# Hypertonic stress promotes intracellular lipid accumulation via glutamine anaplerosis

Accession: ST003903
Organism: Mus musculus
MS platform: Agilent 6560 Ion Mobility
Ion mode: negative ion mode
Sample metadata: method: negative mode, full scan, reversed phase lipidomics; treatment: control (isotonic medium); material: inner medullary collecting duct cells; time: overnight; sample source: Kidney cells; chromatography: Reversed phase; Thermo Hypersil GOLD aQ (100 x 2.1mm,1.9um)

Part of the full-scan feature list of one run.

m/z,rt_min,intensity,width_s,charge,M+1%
336.9990,22.55,1.3e4,22,-,-
254.9876,22.55,1.3e4,13,-,-
215.1281,22.55,9.1e3,191,-,-
232.9963,22.55,8.5e3,4,-,-
305.0061,22.56,1.2e4,11,-,-
235.0002,22.56,1.0e4,49,-,-
299.0016,22.58,1.3e4,18,-,-
187.0969,22.58,8.1e3,32,-,-
251.0027,22.60,1.2e4,20,-,-
299.1851,22.61,7.9e3,25,-,-
241.0079,22.63,1.5e4,85,-,-
345.1549,22.73,7.6e3,32,-,-
201.1127,22.76,1.1e4,267,-,-
870.6206,22.78,1.1e4,17,1,59
257.1385,22.78,9.7e3,219,-,-
843.5932,22.80,9.4e3,16,-,-
315.1440,22.80,8.5e3,39,-,-
872.6370,22.81,2.0e4,15,1,49
814.5588,22.81,1.3e4,17,1,58
774.5491,22.81,8.9e3,17,-,-
331.1752,22.83,7.6e3,25,-,-
802.5592,22.85,1.7e4,22,1,50
842.5900,22.85,1.7e4,17,-,-
242.9927,22.85,7.8e3,10,-,-
254.9883,22.85,7.7e3,19,-,-
786.5281,22.86,1.9e4,20,1,50
317.1597,22.86,9.8e3,195,-,-
305.0096,22.86,7.6e3,8,-,-
100.9333,22.88,1.0e4,35,-,-
317.0057,22.88,9.0e3,18,-,-
273.0975,22.88,7.6e3,22,-,-
259.1181,22.90,1.5e4,36,-,-
242.9885,22.93,8.5e3,16,-,-
215.0922,22.95,1.4e4,253,-,-
145.0503,22.95,1.3e4,22,-,-
245.1023,22.95,7.7e3,32,-,-
804.5739,23.00,1.2e4,16,1,48
146.9647,23.16,1.1e4,36,-,-
304.9132,23.34,7.9e3,19,1,12
136.9830,23.46,1.5e4,29,-,-
184.9495,23.46,1.1e4,22,-,-
210.9487,23.49,8.1e3,20,1,10
206.9721,23.61,1.6e4,85,1,9
180.9882,27.39,1.4e4,24,1,7
244.9991,27.59,8.2e3,15,-,-
276.9941,27.69,1.1e4,83,-,-
319.0030,27.86,8.7e3,37,-,-
245.0006,27.87,9.5e3,12,-,-
201.1127,27.89,1.1e4,11,-,-
231.0028,27.89,7.7e3,51,-,-
262.9963,28.07,8.8e3,11,-,-
268.9974,28.07,8.3e3,8,-,-
264.9912,28.11,7.7e3,31,-,-
355.0156,28.22,1.1e4,71,-,-
387.0198,28.32,9.9e3,32,-,-
236.9965,28.39,8.3e3,103,-,-
215.1283,28.45,1.6e4,8,1,17
289.0066,28.45,1.0e4,75,-,-
254.9868,28.45,9.8e3,49,-,-
326.9967,28.50,1.0e4,39,-,-
295.0006,28.50,8.3e3,73,-,-
269.0002,28.52,1.0e4,39,-,-
273.0142,28.54,8.4e3,22,-,-
262.9965,28.57,1.1e4,31,-,-
272.9964,28.57,7.7e3,22,-,-
280.9989,28.59,9.2e3,32,-,-
419.0186,28.62,8.9e3,37,-,-
327.0005,28.62,8.6e3,71,-,-
242.1753,28.62,7.7e3,7,-,-
286.9969,28.64,1.2e4,82,-,-
301.0040,28.64,9.9e3,53,-,-
264.9911,28.64,9.4e3,8,-,-
305.0034,28.64,7.8e3,18,-,-
337.0060,28.65,8.1e3,15,-,-
353.0057,28.65,8.1e3,16,-,-
451.0203,28.65,7.8e3,9,-,-
298.9971,28.69,9.0e3,20,-,-
385.0112,28.69,8.6e3,78,-,-
274.9962,28.72,1.0e4,95,-,-
483.0182,28.72,7.8e3,23,-,-
266.9873,28.74,7.6e3,110,-,-
313.0017,28.79,8.0e3,22,-,-
264.9939,28.82,8.9e3,21,-,-
409.0015,28.82,8.1e3,8,-,-
262.9982,28.84,8.0e3,15,-,-
269.0005,28.85,8.8e3,65,-,-
417.0139,28.87,7.7e3,49,-,-
330.9998,28.90,9.7e3,17,1,20
280.9947,28.90,9.2e3,40,-,-
365.0116,28.90,8.9e3,98,-,-
483.0106,28.93,1.1e4,16,-,-
451.0051,28.93,9.2e3,24,-,-
254.9868,28.95,9.5e3,32,-,-
302.9987,28.95,7.8e3,19,-,-
276.9940,28.98,8.5e3,31,-,-
501.0196,29.00,7.6e3,6,-,-
229.1440,29.02,1.8e4,8,1,15
377.0028,29.03,9.4e3,24,-,-
321.0072,29.07,9.5e3,56,-,-
353.0012,29.07,9.1e3,6,-,-
313.0005,29.07,7.8e3,56,-,-
485.0192,29.12,8.6e3,38,-,-
413.0132,29.15,8.2e3,71,-,-
409.0016,29.17,8.5e3,18,-,-
262.9970,29.17,7.7e3,30,-,-
443.0161,29.22,7.7e3,58,-,-
435.0133,29.25,1.0e4,52,-,-
445.0086,29.25,8.5e3,8,-,-
283.0003,29.25,8.1e3,61,-,-
491.0190,29.28,9.3e3,46,-,-
272.9962,29.28,8.2e3,21,-,-
431.0131,29.30,9.5e3,74,-,-
347.0046,29.32,8.1e3,47,-,-
317.0011,29.33,9.8e3,96,-,-
387.0116,29.37,9.5e3,63,-,-
298.9970,29.40,8.0e3,12,-,-
236.9946,29.40,8.0e3,26,-,-
619.0303,29.45,7.5e3,31,-,-
565.0257,29.47,9.4e3,31,-,-
387.0115,29.47,9.2e3,17,1,24
609.0249,29.47,8.2e3,6,-,-
262.9932,29.48,8.2e3,16,-,-
243.1597,29.55,2.1e4,10,-,-
335.0012,29.57,9.9e3,74,-,-
336.9996,29.58,1.1e4,75,-,-
393.0022,29.58,8.4e3,11,-,-
430.9989,29.61,9.9e3,4,-,-
457.0124,29.61,8.4e3,34,-,-
353.0079,29.63,8.9e3,114,-,-
207.1383,29.71,8.1e3,7,-,-
245.0004,29.76,7.6e3,10,-,-
280.9951,29.83,9.4e3,27,-,-
302.9993,29.90,7.7e3,23,-,-
